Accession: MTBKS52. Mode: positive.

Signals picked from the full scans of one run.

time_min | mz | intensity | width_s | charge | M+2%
11.82 | 101.505 | 8.1e0 | 2 | - | -
11.82 | 644.506 | 4.1e0 | 3 | - | -
11.84 | 143.964 | 2.6e1 | 9 | - | -
11.84 | 145.962 | 1.4e1 | 8 | - | -
11.84 | 520.346 | 9.1e0 | 3 | - | -
11.84 | 102.508 | 6.1e0 | 4 | - | -
11.84 | 110.516 | 4.1e0 | 6 | - | -
11.85 | 103.964 | 4.1e0 | 7 | - | -
11.86 | 159.974 | 8.5e0 | 6 | - | -
11.86 | 223.989 | 8.1e0 | 10 | - | -
11.86 | 145.932 | 5.8e0 | 6 | - | -
11.87 | 242.893 | 7.1e0 | 4 | - | -
11.89 | 572.452 | 1.5e1 | 10 | - | -
11.89 | 468.375 | 1.1e1 | 3 | - | -
11.89 | 261.222 | 8.8e0 | 5 | - | -
11.89 | 113.517 | 5.1e0 | 3 | - | -
11.89 | 119.962 | 3.0e0 | 5 | - | -
11.89 | 303.000 | 3.0e0 | 3 | - | -
11.90 | 143.961 | 2.4e1 | 5 | - | -
11.90 | 485.403 | 1.3e1 | 4 | - | -
11.90 | 490.330 | 8.1e0 | 3 | - | -
11.90 | 126.970 | 7.1e0 | 6 | - | -
11.90 | 114.966 | 6.1e0 | 5 | - | -
11.90 | 231.945 | 3.0e0 | 5 | - | -
11.91 | 184.990 | 3.5e1 | 20 | - | -
11.91 | 489.342 | 2.0e1 | 4 | - | -
11.91 | 433.239 | 1.8e1 | 8 | - | -
11.91 | 101.073 | 9.5e0 | 5 | - | -
11.91 | 507.266 | 9.1e0 | 5 | - | -
11.91 | 140.956 | 6.3e0 | 6 | - | -
11.91 | 186.964 | 3.4e1 | 6 | - | -
11.91 | 445.311 | 3.1e1 | 5 | - | -
11.91 | 389.174 | 2.0e0 | 4 | - | -
11.92 | 114.020 | 5.1e0 | 12 | - | -
11.93 | 102.010 | 3.0e0 | 4 | - | -
11.93 | 127.970 | 3.0e0 | 7 | - | -
11.93 | 111.883 | 2.0e0 | 4 | - | -
11.94 | 130.972 | 2.4e1 | 10 | - | -
11.94 | 112.981 | 8.2e0 | 4 | - | -
11.94 | 573.456 | 5.1e0 | 5 | - | -
11.94 | 126.978 | 3.0e0 | 5 | - | -
11.95 | 380.339 | 3.5e1 | 10 | - | -
11.95 | 410.351 | 3.2e1 | 5 | - | -
11.95 | 454.394 | 2.6e1 | 6 | - | -
11.95 | 140.994 | 1.8e1 | 4 | - | -
11.95 | 102.130 | 3.0e0 | 5 | - | -
11.96 | 529.411 | 6.1e0 | 3 | - | -
11.97 | 184.991 | 3.6e1 | 7 | - | -
11.97 | 396.342 | 3.2e1 | 5 | - | -
11.97 | 125.969 | 1.0e1 | 5 | - | -
11.97 | 366.328 | 3.8e1 | 5 | - | -
11.97 | 111.524 | 3.6e1 | 8 | - | -
11.97 | 113.019 | 2.5e1 | 8 | - | -
11.97 | 439.375 | 2.0e0 | 5 | - | -
11.98 | 141.961 | 3.8e1 | 13 | - | -
11.98 | 499.417 | 4.1e0 | 4 | - | -
11.99 | 143.964 | 2.5e1 | 4 | - | -
11.99 | 101.067 | 7.1e0 | 7 | - | -
11.99 | 103.959 | 5.1e0 | 6 | - | -
12.00 | 454.301 | 3.8e1 | 5 | - | -
12.00 | 130.966 | 1.4e1 | 4 | - | -
12.00 | 169.979 | 1.3e1 | 3 | - | -
12.00 | 165.990 | 1.3e1 | 7 | - | -
12.00 | 114.968 | 7.1e0 | 3 | - | -
12.00 | 314.236 | 5.1e0 | 4 | - | -
12.01 | 143.959 | 3.3e1 | 5 | - | -
12.01 | 396.337 | 2.9e1 | 7 | - | -
12.01 | 437.366 | 6.1e0 | 4 | - | -
12.01 | 487.167 | 4.1e0 | 5 | - | -
12.02 | 128.957 | 2.2e1 | 11 | - | -
12.02 | 446.320 | 9.4e0 | 4 | - | -
12.02 | 180.993 | 4.1e0 | 4 | - | -
12.02 | 410.358 | 3.0e1 | 2 | - | -
12.02 | 313.247 | 2.0e1 | 4 | - | -
12.03 | 159.970 | 1.0e1 | 6 | - | -
12.03 | 102.009 | 4.9e0 | 4 | - | -
12.04 | 130.974 | 1.5e1 | 3 | - | -
12.04 | 169.976 | 9.1e0 | 4 | - | -
12.04 | 271.082 | 2.0e0 | 4 | - | -
12.05 | 140.999 | 2.0e1 | 4 | - | -
12.05 | 100.012 | 1.0e1 | 9 | - | -
12.06 | 101.970 | 5.1e0 | 8 | - | -
12.06 | 122.968 | 3.0e0 | 3 | - | -
12.06 | 236.174 | 2.0e0 | 5 | - | -
12.07 | 357.264 | 3.6e1 | 5 | - | -
12.07 | 117.955 | 8.1e0 | 5 | - | -
12.07 | 102.509 | 5.1e0 | 5 | - | -
12.08 | 410.362 | 2.4e1 | 3 | - | -
12.08 | 128.953 | 1.9e1 | 4 | - | -
12.08 | 113.017 | 1.9e1 | 4 | - | -
12.08 | 179.000 | 5.1e0 | 3 | - | -
12.08 | 245.890 | 9.1e0 | 6 | - | -
12.08 | 297.147 | 4.1e0 | 5 | - | -
12.08 | 299.886 | 3.0e0 | 4 | - | -
12.08 | 172.959 | 2.0e0 | 4 | - | -
12.09 | 366.330 | 2.6e1 | 8 | - | -
12.09 | 371.284 | 1.6e1 | 9 | - | -
12.10 | 314.260 | 3.0e0 | 4 | - | -
12.11 | 186.965 | 3.5e1 | 6 | - | -
12.11 | 101.013 | 9.7e0 | 5 | - | -
12.12 | 112.520 | 2.2e1 | 8 | - | -
12.12 | 240.116 | 2.0e0 | 5 | - | -
12.13 | 533.384 | 7.1e0 | 5 | - | -
12.13 | 484.394 | 3.2e1 | 6 | - | -
12.13 | 184.988 | 2.9e1 | 4 | - | -
12.13 | 340.367 | 1.5e1 | 8 | - | -
12.13 | 102.033 | 1.1e1 | 4 | - | -
12.13 | 125.976 | 8.1e0 | 4 | - | -
12.13 | 468.377 | 7.1e0 | 6 | - | -
12.14 | 165.984 | 1.1e1 | 4 | - | -
12.14 | 103.507 | 4.1e0 | 2 | - | -
12.14 | 149.945 | 3.0e0 | 5 | - | -
12.15 | 415.313 | 2.0e1 | 4 | - | -
12.15 | 243.889 | 1.6e1 | 6 | - | -
12.15 | 100.011 | 1.2e1 | 3 | - | -
12.15 | 455.295 | 1.2e1 | 4 | - | -
12.15 | 156.994 | 9.2e0 | 5 | - | -
12.16 | 154.982 | 2.2e1 | 4 | - | -
12.17 | 142.961 | 5.1e0 | 5 | - | -
12.17 | 480.309 | 5.1e0 | 4 | - | -
12.18 | 313.251 | 1.6e1 | 6 | - | -
12.18 | 352.310 | 9.1e0 | 7 | - | -
12.19 | 165.993 | 1.2e1 | 4 | - | -
12.19 | 101.073 | 1.1e1 | 6 | - | -
12.19 | 277.189 | 1.0e1 | 4 | - | -
12.19 | 108.518 | 4.1e0 | 4 | - | -
12.19 | 380.340 | 3.0e1 | 5 | - | -
12.19 | 489.162 | 4.2e0 | 9 | - | -
12.19 | 469.416 | 3.0e0 | 4 | - | -
12.19 | 109.100 | 2.0e0 | 6 | - | -
12.20 | 112.964 | 1.4e1 | 7 | - | -
12.20 | 101.078 | 9.8e0 | 8 | - | -
12.21 | 454.305 | 3.3e1 | 8 | - | -
12.21 | 396.342 | 1.9e1 | 4 | - | -
12.21 | 423.339 | 1.1e1 | 5 | - | -
12.21 | 253.907 | 2.0e0 | 4 | - | -
12.21 | 111.913 | 2.0e0 | 5 | - | -
12.22 | 102.021 | 5.1e0 | 3 | - | -
12.22 | 381.363 | 5.1e0 | 4 | - | -
12.22 | 101.973 | 3.0e0 | 3 | - | -
12.23 | 113.019 | 2.6e1 | 8 | - | -
12.23 | 130.970 | 1.4e1 | 8 | - | -
12.23 | 101.013 | 8.7e0 | 4 | - | -
12.23 | 169.981 | 8.5e0 | 6 | - | -
12.23 | 394.347 | 8.4e0 | 5 | - | -
12.23 | 147.963 | 3.0e0 | 6 | - | -
12.24 | 340.360 | 2.3e1 | 3 | - | -
12.24 | 121.104 | 2.0e0 | 5 | - | -
12.24 | 241.889 | 2.4e1 | 4 | - | -
12.24 | 243.900 | 1.7e1 | 5 | - | -
12.25 | 102.131 | 6.1e0 | 6 | - | -
12.26 | 115.969 | 2.6e1 | 30 | - | -
12.26 | 140.997 | 1.8e1 | 5 | - | -
12.26 | 410.790 | 3.0e0 | 3 | - | -
12.27 | 110.020 | 3.7e1 | 64 | - | -
12.27 | 182.972 | 2.3e1 | 4 | - | -
12.27 | 110.970 | 3.0e0 | 4 | - | -
12.28 | 128.954 | 2.4e1 | 10 | - | -
12.28 | 145.953 | 1.5e1 | 4 | - | -
12.28 | 100.015 | 1.3e1 | 13 | - | -
12.28 | 460.365 | 2.0e0 | 4 | - | -
12.29 | 186.971 | 3.8e1 | 5 | - | -
12.29 | 159.971 | 1.2e1 | 2 | - | -
12.29 | 259.902 | 5.1e0 | 4 | - | -
12.29 | 303.897 | 3.4e0 | 4 | - | -
12.30 | 110.520 | 7.7e0 | 4 | - | -
12.30 | 108.965 | 4.1e0 | 3 | - | -
12.30 | 277.179 | 1.0e1 | 4 | - | -
12.30 | 415.323 | 1.0e1 | 4 | - | -
12.30 | 410.347 | 7.1e0 | 3 | - | -
12.30 | 327.247 | 6.7e0 | 4 | - | -
12.31 | 141.002 | 1.8e1 | 2 | - | -
12.31 | 142.996 | 1.4e1 | 5 | - | -
12.31 | 579.293 | 1.1e1 | 2 | - | -
12.32 | 143.964 | 3.5e1 | 5 | - | -
12.32 | 117.968 | 9.2e0 | 6 | - | -
12.33 | 144.991 | 9.1e0 | 4 | - | -
12.34 | 156.989 | 9.1e0 | 3 | - | -
12.34 | 274.900 | 5.1e0 | 4 | - | -
12.34 | 512.422 | 5.1e0 | 4 | - | -
12.35 | 267.891 | 4.1e0 | 4 | - | -
12.35 | 524.345 | 2.0e0 | 4 | - | -
12.35 | 100.010 | 1.1e1 | 4 | - | -
12.35 | 161.979 | 5.1e0 | 3 | - | -
12.36 | 140.957 | 1.1e1 | 6 | - | -
12.36 | 242.895 | 5.5e0 | 5 | - | -
12.36 | 558.756 | 2.0e0 | 4 | - | -
12.37 | 125.967 | 1.3e1 | 14 | - | -
12.37 | 101.509 | 1.0e1 | 5 | - | -
12.37 | 169.981 | 6.1e0 | 8 | - | -
12.38 | 101.014 | 8.1e0 | 5 | - | -
12.38 | 112.365 | 2.0e0 | 3 | - | -
12.39 | 137.973 | 1.3e1 | 4 | - | -
12.39 | 112.969 | 7.1e0 | 4 | - | -
12.39 | 468.380 | 4.1e0 | 7 | - | -
12.40 | 140.996 | 2.4e1 | 4 | - | -
12.40 | 112.978 | 5.1e0 | 4 | - | -
12.41 | 128.956 | 2.1e1 | 8 | - | -
12.41 | 142.993 | 1.4e1 | 4 | - | -
12.41 | 335.263 | 1.3e1 | 6 | - | -
